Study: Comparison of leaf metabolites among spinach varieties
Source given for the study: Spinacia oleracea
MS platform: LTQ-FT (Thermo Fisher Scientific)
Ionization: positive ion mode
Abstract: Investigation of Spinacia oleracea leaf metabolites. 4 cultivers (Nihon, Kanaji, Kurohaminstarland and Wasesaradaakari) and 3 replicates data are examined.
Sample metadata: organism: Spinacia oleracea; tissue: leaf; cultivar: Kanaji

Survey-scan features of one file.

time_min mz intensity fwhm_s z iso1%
11.80 174.131 3.0e4 13 - -
11.83 380.300 3.6e4 17 - -
11.83 338.253 2.0e4 15 - -
11.83 810.898 1.9e4 29 - -
11.91 132.101 1.3e4 20 - -
12.00 609.291 1.9e4 24 - -
12.03 249.206 1.2e4 14 - -
12.03 188.019 8.6e3 12 - -
12.11 377.041 2.5e4 22 - -
12.11 266.232 2.5e4 12 - -
12.14 380.032 3.6e4 20 - -
12.14 612.207 2.2e4 15 - -
12.14 540.611 1.8e4 13 - -
12.14 1139.646 1.0e4 10 - -
12.16 1118.721 1.7e4 13 1 75
12.22 609.259 1.4e4 78 - -
12.28 380.300 4.0e4 12 - -
12.28 1495.707 2.4e4 27 - -
12.28 394.332 2.4e4 10 - -
12.28 263.196 2.2e4 10 - -
12.28 609.266 1.9e4 76 - -
12.33 379.038 2.1e4 47 - -
12.33 338.253 1.8e4 10 - -
12.39 726.358 1.5e4 22 - -
12.51 266.232 3.0e4 15 - -
12.51 377.041 2.9e4 20 - -
12.51 810.396 1.5e4 55 - -
12.51 612.207 1.4e4 33 - -
12.51 610.210 1.1e4 26 - -
12.51 811.381 6.9e3 14 - -
12.51 304.638 6.9e3 41 - -
12.55 249.206 1.6e4 14 - -
12.55 470.356 1.1e4 12 - -
12.55 609.300 6.6e3 31 - -
12.55 380.024 5.4e3 46 - -
12.64 266.228 4.2e3 12 - -
12.68 469.353 2.0e4 119 - -
12.68 538.126 1.9e4 20 - -
12.71 416.118 1.1e4 10 - -
12.71 143.118 6.9e3 26 - -
12.74 394.339 6.8e3 14 - -
12.82 266.232 3.7e4 30 - -
12.82 304.641 7.8e3 46 - -
12.82 405.208 3.5e3 10 - -
12.88 236.184 1.9e4 30 - -
12.88 609.261 1.2e4 23 - -
12.88 198.185 1.0e4 35 - -
12.88 195.087 6.4e3 35 - -
12.91 377.041 3.1e4 16 - -
12.91 324.206 8.9e3 42 - -
12.91 142.097 7.7e3 34 - -
12.94 209.128 6.7e3 19 - -
12.97 199.191 4.6e4 6 - -
12.97 224.185 1.1e4 45 - -
12.97 610.263 4.6e3 51 - -
13.02 199.192 4.4e4 8 - -
13.02 240.145 1.3e4 12 - -
13.02 810.899 1.1e4 49 - -
13.02 251.112 7.8e3 17 - -
13.05 359.751 8.4e3 28 - -
13.08 173.128 2.2e4 14 - -
13.08 394.170 1.3e4 10 - -
13.08 198.185 1.1e4 22 - -
13.08 249.202 3.6e3 18 - -
13.11 810.433 5.6e3 9 - -
13.17 1119.723 1.8e4 71 - -
13.25 430.191 4.0e4 9 - -
13.25 173.128 7.7e3 34 - -
13.25 810.933 7.3e3 32 - -
13.25 818.412 5.7e3 20 - -
13.28 266.232 3.5e4 34 - -
13.28 810.398 1.7e4 28 - -
13.28 609.263 1.1e4 28 - -
13.32 478.137 1.8e4 8 - -
13.32 224.185 1.3e4 14 - -
13.32 811.445 4.3e3 12 - -
13.35 1118.720 2.5e4 117 - -
13.35 198.185 9.9e3 18 - -
13.35 294.264 9.5e3 51 - -
13.35 304.641 6.9e3 39 - -
13.38 143.118 7.6e3 48 - -
13.41 209.128 2.4e4 10 - -
13.41 168.102 2.1e4 8 - -
13.41 142.097 7.2e3 14 - -
13.41 540.600 3.7e3 23 - -
13.44 209.128 4.7e4 12 - -
13.44 414.196 1.2e4 8 - -
13.48 168.102 3.3e4 6 - -
13.48 609.261 1.1e4 41 - -
13.48 236.185 1.1e4 12 - -
13.51 379.038 1.9e4 19 - -
13.51 350.101 1.0e4 14 - -
13.54 376.042 1.3e4 46 - -
13.54 810.448 4.1e3 63 - -
13.58 142.097 8.5e3 11 - -
13.61 270.154 2.0e4 19 - -
13.61 195.087 8.9e3 19 - -
13.61 269.812 8.2e3 17 - -
13.61 359.749 7.5e3 16 - -
13.61 539.614 7.5e3 17 - -
